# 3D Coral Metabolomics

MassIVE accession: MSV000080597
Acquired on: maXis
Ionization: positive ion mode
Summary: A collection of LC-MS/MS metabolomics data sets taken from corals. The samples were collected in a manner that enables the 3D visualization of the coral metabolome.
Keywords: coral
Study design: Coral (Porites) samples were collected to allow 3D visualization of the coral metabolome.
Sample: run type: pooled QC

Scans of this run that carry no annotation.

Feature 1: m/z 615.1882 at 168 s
156.0052 81,
201.1056 77,
247.1265 76,
277.9567 84,
279.0868 129,
301.0785 286,
302.0784 76,
303.0723 139,
322.0995 72,
323.0562 107,
337.1037 999,
338.1077 387,
340.1068 81,
355.0416 72,
356.0449 77,
357.1047 101,
401.0289 107,
442.9951 86,
471.0217 77,
535.0106 74,
598.1490 88,
599.1697 72

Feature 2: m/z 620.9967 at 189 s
140.0154 71,
156.0128 85,
237.0534 78,
245.0062 95,
254.0746 65,
285.0267 66,
287.0196 75,
287.0813 64,
306.9983 59,
334.1691 60,
335.1292 66,
336.1124 59,
337.0606 115,
337.1048 999,
338.1062 350,
339.1150 61,
339.1440 95,
341.1568 58,
376.9981 88,
447.0335 63,
482.9650 75,
574.9116 75

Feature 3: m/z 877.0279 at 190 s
156.0114 12,
285.0199 19,
306.8740 13,
306.9495 12,
307.0026 999,
307.0884 15,
307.9385 14,
308.0050 164,
308.1060 13,
309.0006 319,
309.2550 15,
310.0026 25,
310.1260 12,
310.9940 23,
314.0204 13,
325.0110 46,
330.9791 13,
558.9897 15,
592.9877 17,
608.9684 17,
609.0151 30,
627.0038 15

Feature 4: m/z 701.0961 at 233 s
139.1094 27,
152.9566 28,
242.7557 23,
304.0580 28,
314.1580 27,
332.9858 24,
333.0627 509,
334.0652 173,
349.0145 24,
354.9109 28,
355.0442 999,
356.0471 221,
357.0410 89,
373.0546 49,
385.0611 37,
391.1234 24,
465.0189 28,
465.6965 26,
659.0930 32,
660.1006 40,
681.0842 24,
682.0703 36

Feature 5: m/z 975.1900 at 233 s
177.1139 26,
260.9168 27,
321.7218 26,
322.3318 23,
325.7742 20,
331.7211 22,
333.0613 136,
334.0651 38,
335.0553 21,
349.0410 29,
355.0446 999,
356.0458 221,
357.0396 59,
430.9950 21,
513.0428 22,
572.0035 21,
659.0913 32,
660.1155 20,
661.1180 23,
664.0696 20,
688.0946 35,
739.1475 22

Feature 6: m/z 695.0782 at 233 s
156.0129 110,
219.7760 115,
247.1236 110,
268.9831 117,
311.0815 103,
333.0647 334,
335.0536 108,
353.0821 119,
355.0383 114,
367.0427 305,
368.1620 119,
385.0481 910,
385.1472 108,
386.0546 176,
387.1894 114,
388.1805 112,
403.0171 154,
404.0564 106,
407.0679 122,
659.1017 999,
660.0981 472,
681.0786 154

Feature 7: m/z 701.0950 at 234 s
237.0323 28,
278.1029 34,
311.0765 34,
333.0616 452,
333.1284 40,
334.0648 57,
334.2022 28,
335.0660 36,
337.0719 33,
354.8324 28,
355.0450 999,
356.0461 198,
357.0384 92,
385.0406 45,
387.0926 30,
391.0158 44,
393.1902 42,
494.9565 27,
542.9212 29,
681.0758 52,
682.0834 29,
683.0909 55

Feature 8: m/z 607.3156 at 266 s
83.9080 67,
116.0382 67,
141.0480 61,
141.0693 67,
168.8269 92,
181.0883 70,
190.0838 58,
205.0661 58,
233.1345 117,
234.1293 58,
278.1890 999,
279.1930 268,
279.2194 79,
285.8737 67,
306.7608 70,
338.7600 74,
378.9810 81,
384.2115 63,
393.1034 67,
414.2007 60,
446.9456 79,
543.0739 81

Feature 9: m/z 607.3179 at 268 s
117.0683 120,
152.0581 106,
165.0871 156,
173.0736 109,
178.0754 120,
188.9562 109,
215.1239 109,
233.1306 220,
234.1326 125,
237.0535 134,
260.0697 156,
277.1323 145,
278.1905 999,
279.1957 335,
280.1917 145,
309.8741 143,
399.0095 116,
407.0586 116,
413.1816 109,
472.2524 129,
473.1038 111,
482.9084 129

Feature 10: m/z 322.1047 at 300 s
143.0831 89,
169.0541 86,
197.0807 79,
207.0062 60,
229.0123 81,
229.9066 50,
322.1034 999

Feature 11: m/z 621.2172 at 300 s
104.9970 91,
129.0476 73,
175.1431 74,
227.1180 86,
283.1810 73,
283.9810 71,
308.0919 63,
309.2094 67,
322.1032 999,
323.1059 290,
324.1140 78,
335.9120 64,
366.9269 66,
372.9371 80,
379.1471 84,
380.3828 61,
382.7228 64,
387.1586 68,
407.0464 68,
424.7201 68,
527.7753 68,
619.4589 68

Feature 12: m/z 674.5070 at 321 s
123.0842 98,
173.1755 94,
175.1336 109,
184.1208 81,
194.1281 81,
196.8826 92,
213.0442 87,
268.0956 999,
269.0985 440,
286.1067 225,
314.0801 87,
314.1390 743,
315.1395 291,
336.1204 783,
337.1229 247,
337.2430 79,
340.2246 86,
372.1044 94,
406.1003 81,
450.0097 85,
473.0213 113,
657.5230 100

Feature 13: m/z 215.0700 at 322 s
50.9626 90,
84.9949 113,
93.0523 92,
97.9907 134,
103.0058 159,
115.1192 110,
128.0582 131,
169.0748 97,
172.0890 113,
182.0122 129,
184.1117 900,
185.1148 115,
200.1062 110,
212.1045 999,
212.7919 108,
213.1097 403

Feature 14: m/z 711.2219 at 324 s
139.0766 29,
314.1403 29,
336.0508 37,
336.1211 167,
337.1256 76,
338.0397 49,
358.1502 35,
398.0912 712,
398.1570 36,
398.2477 29,
398.3372 34,
399.0940 223,
399.2361 29,
400.0886 74,
403.0861 29,
416.1025 999,
416.1596 45,
417.1064 274,
417.1734 29,
418.1033 51,
440.1215 31,
711.2189 51

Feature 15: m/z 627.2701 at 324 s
138.9125 144,
210.8595 171,
248.9488 141,
268.0965 744,
269.0971 293,
285.0912 149,
298.0979 138,
299.1009 201,
313.0316 149,
313.1323 565,
314.1375 274,
315.1525 141,
336.1245 999,
336.1710 163,
337.1238 187,
352.0948 125,
389.3995 171,
448.0137 133,
492.6858 155,
505.5958 144,
519.1890 128,
542.5784 125

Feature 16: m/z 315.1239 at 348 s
77.0403 166,
80.0172 124,
83.0996 153,
105.0316 524,
111.1150 128,
111.8538 102,
117.9410 124,
149.0580 230,
151.0107 111,
164.9351 113,
168.9869 100,
172.0891 117,
184.1128 454,
184.9824 143,
187.9683 102,
211.0961 130,
212.1059 428,
213.1126 207,
266.9101 153,
268.0960 999,
269.0969 117,
277.1454 100

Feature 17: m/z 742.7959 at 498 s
254.8279 256,
256.8227 240,
258.8194 242,
275.8398 199,
309.8199 321,
311.8233 213,
314.7778 443,
316.7750 280,
363.8583 230,
364.8242 295,
365.7924 350,
366.8216 307,
367.7820 999,
369.7791 481,
370.7388 527,
371.7746 311,
372.7374 546,
374.7432 211,
420.7783 201,
423.7379 407,
424.7789 194,
425.7454 350

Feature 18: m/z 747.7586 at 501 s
254.8222 305,
312.7849 167,
316.7776 243,
367.7727 226,
369.7858 431,
370.7427 489,
371.7735 315,
372.7379 999,
374.7337 811,
374.7870 198,
376.7327 298,
422.7811 231,
423.7546 191,
425.7403 265,
427.7399 186,
428.7037 226,
430.6965 529,
430.7600 172,
432.6918 391,
482.7280 195,
483.6947 203,
485.6895 176

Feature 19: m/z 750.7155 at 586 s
196.8670 195,
216.8387 142,
254.8248 383,
256.8195 611,
269.8344 144,
270.7997 186,
347.9534 149,
352.9138 144,
372.7361 442,
374.7338 686,
376.7370 322,
427.7388 186,
428.6976 364,
429.7351 217,
430.6989 999,
432.6958 750,
434.6902 239,
478.7627 156,
482.7327 298,
486.6626 259,
487.6985 195,
488.6526 264

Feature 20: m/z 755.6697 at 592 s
118.9211 279,
198.8598 313,
233.0248 192,
254.8237 350,
302.8565 177,
314.7822 230,
335.1840 195,
337.1183 192,
374.7401 282,
428.6978 177,
430.6960 220,
432.6953 732,
434.6906 583,
436.6951 316,
485.7045 254,
486.6614 459,
488.6577 744,
490.6539 999,
494.5628 177,
541.6666 195,
543.6671 202,
700.4537 177

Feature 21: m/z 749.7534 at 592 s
196.8599 232,
227.1961 163,
254.8199 234,
256.8200 205,
312.7749 230,
358.7561 148,
369.7827 219,
370.7431 226,
372.7370 389,
374.7350 337,
376.7239 265,
425.7362 332,
427.7391 240,
428.6962 247,
429.7426 201,
430.6981 999,
430.7448 194,
432.6941 385,
434.6913 184,
481.7002 297,
483.7010 238,
486.6609 203

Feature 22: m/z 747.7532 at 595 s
124.0918 176,
254.8215 202,
256.8183 315,
270.7851 186,
316.7719 385,
318.7847 207,
358.7515 181,
364.8199 184,
367.7842 393,
369.7837 252,
370.7406 296,
371.7766 199,
372.7361 999,
374.7366 608,
376.7296 207,
425.7398 716,
427.7390 590,
430.6947 721,
431.7248 249,
432.6905 420,
485.6926 176,
689.2857 186

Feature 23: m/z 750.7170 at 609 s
82.9422 131,
221.9389 117,
227.1247 119,
256.8380 180,
316.7770 124,
370.7414 132,
372.7384 351,
374.7329 427,
376.7321 230,
427.7379 362,
428.7022 202,
429.7319 356,
430.7005 999,
432.6918 526,
477.3257 117,
478.7462 141,
480.7416 177,
481.7069 182,
483.6983 233,
485.6985 339,
486.6572 275,
488.6598 150

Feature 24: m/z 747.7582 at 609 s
147.0508 188,
198.8630 270,
256.8229 200,
312.7874 254,
367.7831 397,
369.7794 280,
370.7425 425,
371.7744 245,
372.7369 999,
373.7688 310,
374.7388 548,
376.7279 310,
423.7476 209,
424.7878 212,
425.7427 404,
427.7388 480,
428.6978 602,
429.7284 251,
430.6963 738,
432.6968 306,
475.7852 214,
480.7385 212

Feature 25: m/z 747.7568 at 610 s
200.8777 199,
254.8262 234,
256.8194 175,
314.7727 332,
318.7753 234,
367.7821 197,
369.7774 439,
370.7440 298,
371.7728 205,
372.7378 999,
374.7340 743,
376.7312 310,
420.7827 179,
423.7446 234,
425.7453 304,
427.7405 463,
428.6998 500,
429.7352 473,
430.6997 653,
432.6976 308,
478.7427 262,
481.7006 195

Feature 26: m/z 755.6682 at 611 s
254.8220 262,
256.8188 161,
258.8167 162,
314.7816 180,
347.1418 114,
357.8677 164,
374.7361 330,
376.7329 264,
428.6972 214,
429.7389 121,
430.6960 603,
432.6904 705,
434.6876 264,
436.6889 189,
485.7015 157,
486.6624 148,
488.6565 637,
490.6536 999,
492.6553 396,
508.4734 123,
543.6556 146,
546.6030 166

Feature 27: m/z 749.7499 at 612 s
313.8864 166,
318.7658 263,
370.7401 394,
372.7368 568,
374.7344 999,
376.7313 260,
425.7404 334,
427.7366 435,
428.7036 484,
429.7410 400,
430.6979 872,
432.6935 853,
434.6920 224,
476.2955 185,
480.7389 252,
481.6984 192,
482.7498 161,
483.6963 385,
485.6987 370,
486.6550 745,
487.6826 217,
488.6551 267

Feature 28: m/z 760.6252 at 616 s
138.9033 243,
196.8589 318,
256.8183 637,
258.8190 446,
296.1110 243,
314.7815 605,
339.1265 275,
372.7350 410,
374.7372 279,
386.7211 386,
428.6904 458,
430.6936 903,
432.6922 669,
434.6844 601,
436.6855 279,
486.6613 386,
488.6526 693,
546.6199 943,
548.6161 999,
550.6123 322,
604.5810 263,
703.4053 322

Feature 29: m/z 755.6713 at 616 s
140.8972 150,
254.8256 330,
258.8178 190,
263.0471 165,
316.7758 167,
357.8761 157,
378.7242 374,
427.7292 188,
428.6981 305,
430.6993 403,
432.6953 999,
434.6925 729,
436.6832 209,
485.7034 155,
486.6575 447,
487.6975 255,
488.6553 781,
490.6501 940,
490.7097 188,
492.6509 472,
544.6212 405,
546.6125 261

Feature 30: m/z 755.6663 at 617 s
80.9445 165,
223.1658 155,
254.8234 271,
255.2926 165,
256.8190 278,
258.8167 261,
372.7327 167,
374.7318 384,
376.7314 177,
385.1467 167,
428.6939 295,
430.6989 452,
432.6929 987,
434.6918 658,
436.6901 269,
486.6577 424,
488.6559 813,
489.6806 238,
490.6538 999,
492.6513 448,
544.6184 240,
546.6130 264

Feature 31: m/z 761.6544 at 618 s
138.8444 119,
198.8585 151,
217.0992 120,
254.8270 134,
254.8587 113,
256.8204 418,
258.8192 129,
314.7767 174,
372.7400 140,
374.7363 264,
388.7129 137,
428.6983 190,
430.6980 437,
432.6931 390,
434.6888 225,
446.6692 173,
488.6584 300,
492.6502 565,
546.6096 342,
548.6104 999,
550.6039 257,
604.5785 166

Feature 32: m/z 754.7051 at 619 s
180.0490 125,
181.9960 117,
254.8172 160,
256.8190 134,
258.8174 132,
370.7533 253,
372.7323 165,
374.7313 208,
376.7286 246,
428.7038 391,
430.6969 461,
432.6914 651,
434.6902 349,
436.6937 342,
483.6996 236,
485.7010 178,
486.6551 307,
487.6911 193,
488.6532 999,
490.6525 305,
541.6627 144,
546.6064 157

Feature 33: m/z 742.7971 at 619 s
181.0987 149,
254.8294 137,
312.7852 260,
314.7786 639,
316.7747 199,
348.8510 145,
364.8259 375,
365.7796 213,
367.7790 999,
369.7778 543,
370.7409 610,
371.7756 239,
372.7398 154,
374.7369 162,
417.8272 170,
418.7917 274,
420.7838 152,
422.7851 403,
423.7428 199,
425.7430 225,
475.7799 233,
518.4999 137

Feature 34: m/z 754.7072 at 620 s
254.8257 279,
256.8185 226,
316.7751 207,
370.7392 343,
372.7396 439,
376.7339 400,
401.0222 174,
427.7503 165,
430.7006 861,
431.7492 272,
432.6953 878,
434.6953 734,
436.6934 606,
483.7107 210,
486.6619 472,
487.6941 203,
488.6561 999,
489.6833 181,
490.6522 975,
543.6525 172,
544.6224 234,
663.4514 160

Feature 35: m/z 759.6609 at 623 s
254.8222 371,
256.8251 333,
258.8154 145,
312.7824 181,
314.7820 285,
316.7789 179,
372.7383 179,
374.7381 387,
376.7299 229,
386.7179 151,
428.7016 262,
430.6954 387,
432.6947 538,
434.6872 454,
436.6818 151,
488.6597 470,
490.6508 999,
492.6519 782,
544.6146 436,
546.6149 420,
548.6053 196,
550.6113 288

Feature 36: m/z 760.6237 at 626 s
83.0579 151,
200.8568 156,
256.8223 195,
258.8145 225,
260.8108 156,
332.7464 203,
370.7470 186,
372.7362 285,
374.7315 175,
428.6963 197,
430.7001 428,
432.6931 294,
434.6922 264,
436.6877 208,
488.6525 999,
490.6541 562,
492.6520 605,
544.6161 314,
546.6133 673,
548.6072 588,
550.6193 264,
587.5569 166

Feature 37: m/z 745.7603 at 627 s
258.8147 331,
314.7783 300,
318.7824 185,
365.7861 315,
367.7828 446,
368.8196 183,
369.7799 670,
370.7443 439,
372.7403 999,
374.7344 720,
420.7914 201,
422.7749 327,
423.7428 293,
424.7757 240,
425.7391 828,
427.7443 583,
428.7010 544,
429.7395 181,
430.6966 215,
475.7832 199,
479.7895 217,
480.7435 300

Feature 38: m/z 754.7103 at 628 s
196.8630 158,
254.8238 198,
256.8208 335,
370.7448 218,
372.7404 196,
374.7335 218,
376.7295 241,
378.7252 171,
428.6992 508,
429.7354 160,
430.6987 576,
431.7385 227,
432.6948 999,
434.6923 521,
436.6874 314,
486.6578 553,
487.6947 304,
488.6569 876,
490.6522 570,
536.7012 221,
540.6937 169,
546.6191 164

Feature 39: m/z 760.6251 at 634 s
196.8744 169,
254.8238 205,
256.8199 433,
258.8170 163,
314.7767 328,
359.8677 146,
374.7328 163,
388.7040 234,
428.6988 287,
430.6997 513,
432.6934 427,
434.6904 490,
486.6633 250,
488.6551 427,
490.6512 999,
492.6513 966,
544.6115 342,
546.6118 690,
547.6558 155,
548.6100 824,
550.6102 354,
602.5875 177

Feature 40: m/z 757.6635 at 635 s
133.0826 115,
198.8590 107,
256.8182 199,
258.8204 121,
312.7938 134,
314.7807 118,
370.7317 188,
374.7313 332,
378.7207 124,
385.7584 131,
428.6992 234,
430.6946 215,
432.6922 292,
434.6875 502,
436.6906 191,
486.6636 185,
488.6542 999,
490.6536 973,
544.6204 185,
546.6099 302,
548.6078 348,
550.5944 155

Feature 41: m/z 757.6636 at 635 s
196.8645 127,
254.8240 231,
256.8208 261,
258.8150 163,
314.7773 273,
316.8704 106,
374.7325 213,
378.7400 110,
381.7537 120,
428.7053 179,
430.6971 457,
432.6935 575,
434.6921 519,
436.6875 156,
485.6895 108,
486.6549 355,
488.6560 999,
490.6511 736,
543.6443 108,
544.6182 209,
546.6146 272,
548.6161 170

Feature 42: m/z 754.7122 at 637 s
82.9423 117,
198.8640 149,
256.8195 250,
314.7722 100,
316.7784 99,
370.8111 105,
372.7423 151,
374.7391 222,
376.7316 339,
428.6988 250,
430.6977 409,
431.7307 140,
432.6974 999,
434.6942 640,
436.6983 162,
482.7448 116,
483.6995 194,
485.7017 361,
486.6603 402,
486.7339 116,
488.6548 892,
544.6075 135

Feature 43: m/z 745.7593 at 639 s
254.8244 271,
256.8194 131,
312.7844 139,
314.7825 171,
316.7710 163,
366.8236 161,
367.7793 325,
369.7811 272,
370.7414 554,
371.7821 287,
372.7390 999,
374.7349 385,
422.7830 163,
423.7469 257,
425.7422 423,
427.7346 317,
428.6973 313,
430.7020 268,
476.7475 139,
479.7814 136,
480.7402 135,
483.6981 192

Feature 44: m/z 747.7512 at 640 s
196.8642 193,
254.8226 276,
256.8209 481,
312.7760 185,
314.7762 314,
316.7758 354,
370.7460 325,
371.7773 320,
372.7382 889,
374.7374 891,
376.7303 210,
423.7525 161,
425.7388 672,
427.7446 429,
428.6966 619,
430.6937 999,
432.6920 429,
434.6871 153,
478.7346 195,
481.7008 153,
530.7756 157,
569.3834 206

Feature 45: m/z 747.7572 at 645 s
254.8243 211,
316.7771 172,
367.7806 189,
369.7718 398,
370.7430 396,
372.7378 896,
373.7811 282,
374.7379 487,
376.7276 211,
423.7410 288,
424.7867 179,
425.7453 603,
427.7343 560,
428.6985 562,
429.7311 362,
430.6945 999,
432.6936 278,
476.7531 222,
478.7471 245,
480.7429 478,
481.7027 185,
483.6996 177

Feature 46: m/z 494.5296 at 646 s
88.0738 153,
104.0034 109,
196.1027 150,
198.8580 118,
201.0749 170,
215.1328 116,
234.7364 109,
243.0687 137,
246.9331 166,
254.2777 111,
254.8327 113,
256.1195 107,
256.2627 286,
260.1500 122,
270.3182 159,
276.1703 129,
293.0809 135,
296.8466 137,
309.0071 120,
488.9602 126,
491.8788 109,
494.5296 999

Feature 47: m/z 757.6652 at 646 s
223.0979 103,
233.0309 97,
254.8228 154,
256.8185 140,
258.8222 147,
314.7783 171,
372.7383 265,
374.7376 287,
376.7348 136,
428.6955 142,
430.6965 409,
432.6929 587,
434.6842 273,
436.6894 272,
455.4539 104,
486.6596 296,
487.6866 112,
488.6552 999,
490.6507 894,
492.6509 594,
546.6121 300,
548.6062 146

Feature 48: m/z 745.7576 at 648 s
254.8222 200,
258.8155 199,
314.7805 279,
316.7750 324,
365.7879 296,
367.7828 614,
369.7803 621,
370.7411 519,
371.7786 395,
372.7378 999,
374.7339 770,
376.7365 248,
420.7839 311,
424.7766 165,
425.7398 401,
427.7405 367,
428.7007 489,
430.6975 378,
432.6904 200,
478.7462 208,
480.7440 318,
546.6116 163

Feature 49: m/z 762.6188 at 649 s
185.1338 177,
198.8568 241,
254.8194 339,
256.8208 187,
370.7417 255,
372.7342 339,
374.7286 237,
378.7315 206,
388.7170 212,
388.8590 179,
395.8178 199,
430.7013 442,
432.6918 440,
434.7002 226,
438.6826 278,
488.6575 739,
490.6554 698,
546.6144 648,
548.6120 999,
550.6113 642,
604.5816 241,
606.5708 268

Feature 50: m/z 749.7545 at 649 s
196.8663 269,
254.8207 235,
256.8216 317,
314.7798 195,
370.7402 225,
371.7806 311,
372.7368 674,
374.7349 835,
376.7284 462,
425.7415 527,
426.7817 210,
427.7368 651,
428.7014 562,
428.7493 222,
429.7346 330,
430.7007 999,
432.6942 904,
480.7434 199,
483.6981 348,
484.7299 214,
485.7014 269,
488.6517 256

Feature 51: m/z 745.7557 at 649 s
198.8568 253,
233.0216 180,
256.8153 525,
312.7798 345,
314.7761 459,
316.7746 277,
367.7827 356,
369.7782 412,
370.7404 309,
370.8083 217,
371.7800 463,
372.7404 999,
373.7745 240,
374.7339 705,
422.7840 199,
423.7426 253,
425.7381 392,
427.7396 618,
428.7007 390,
430.6967 206,
432.6913 206,
478.7457 330

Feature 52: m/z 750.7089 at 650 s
189.0629 107,
254.8252 117,
256.8232 269,
372.7392 393,
374.7344 184,
376.7276 270,
425.7400 181,
427.7357 288,
428.7015 419,
429.7406 272,
430.6966 999,
432.6914 846,
434.6910 162,
481.7054 135,
482.7434 107,
483.7011 398,
485.6954 292,
486.6620 254,
487.6935 131,
488.6530 287,
490.6558 150,
538.7081 177

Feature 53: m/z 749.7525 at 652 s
256.8191 162,
258.8085 151,
369.7826 164,
370.7416 264,
372.7377 607,
374.7341 492,
376.7312 206,
423.7956 137,
425.7433 239,
427.7399 381,
428.6989 461,
429.7407 332,
430.6962 999,
432.6971 579,
477.7869 217,
480.7428 204,
481.7078 155,
482.7328 277,
483.6966 224,
484.7375 137,
486.6626 164,
488.6560 314

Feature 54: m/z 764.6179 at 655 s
127.0951 183,
254.8189 417,
256.8205 496,
258.8186 246,
312.7798 242,
314.7823 223,
370.7432 204,
372.7368 340,
374.7381 371,
428.7018 258,
430.6996 421,
432.6902 280,
434.6888 202,
486.6523 288,
488.6549 380,
490.6553 273,
492.6515 223,
546.6145 207,
548.6058 577,
550.6096 999,
552.6096 367,
604.5678 300

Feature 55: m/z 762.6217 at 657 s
198.8641 224,
254.8243 585,
256.8185 344,
260.8177 212,
364.8190 278,
370.7457 201,
374.7288 314,
386.7160 221,
428.7021 269,
430.6967 409,
432.6940 936,
434.6906 398,
486.6591 251,
488.6552 452,
490.6544 427,
494.6508 305,
546.6177 784,
548.6127 999,
550.6090 522,
552.6071 332,
604.5757 269,
606.5693 237

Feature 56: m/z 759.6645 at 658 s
198.8625 111,
254.8248 121,
256.8191 308,
258.8179 212,
314.7763 123,
372.7361 169,
374.7282 253,
376.7355 124,
428.6991 182,
430.6932 281,
432.6955 423,
434.6939 378,
436.6867 193,
486.6538 187,
488.6577 518,
490.6526 999,
544.6232 120,
546.6168 302,
548.6077 330,
550.6129 238,
604.5740 133,
700.4706 114

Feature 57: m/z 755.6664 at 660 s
254.8206 187,
256.8221 138,
258.8162 133,
372.7394 207,
374.7328 270,
376.7273 131,
378.7299 146,
428.6983 379,
430.6934 603,
432.6948 722,
434.6886 651,
436.6894 184,
483.6887 165,
485.7018 148,
486.6592 425,
487.6931 240,
488.6570 809,
489.6908 141,
490.6507 999,
540.6935 173,
543.6548 127,
546.6091 258

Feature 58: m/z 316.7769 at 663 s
80.9449 859,
82.9429 552,
102.0905 421,
161.0185 596,
165.0822 464,
176.1445 535,
196.8635 745,
198.8606 579,
200.8919 526,
204.0315 473,
213.1091 999,
218.1290 587,
256.1128 491,
258.1630 412,
261.1103 911,
262.1129 526,
275.1145 438,
278.1396 570,
283.1180 508,
297.1209 631,
314.3381 508,
315.1695 526

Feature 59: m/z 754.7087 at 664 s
198.8617 111,
254.8227 291,
256.8207 159,
306.8726 111,
370.7386 185,
372.7383 111,
376.7314 193,
428.7034 487,
429.7311 168,
430.6984 464,
432.6931 999,
434.6919 585,
436.6885 198,
483.6932 114,
485.7065 211,
486.6554 378,
487.6981 141,
488.6582 834,
490.6526 728,
490.7293 123,
544.6122 198,
546.6177 175

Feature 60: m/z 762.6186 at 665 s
102.0823 182,
196.8663 198,
254.8213 410,
256.8172 371,
258.8169 156,
370.7404 424,
372.7362 482,
374.7362 171,
428.6987 240,
430.6958 732,
432.6916 668,
434.6883 262,
486.6574 264,
488.6521 324,
490.6515 455,
544.6072 211,
546.6116 309,
548.6122 999,
550.6107 630,
552.6017 269,
604.5693 311,
606.5665 266
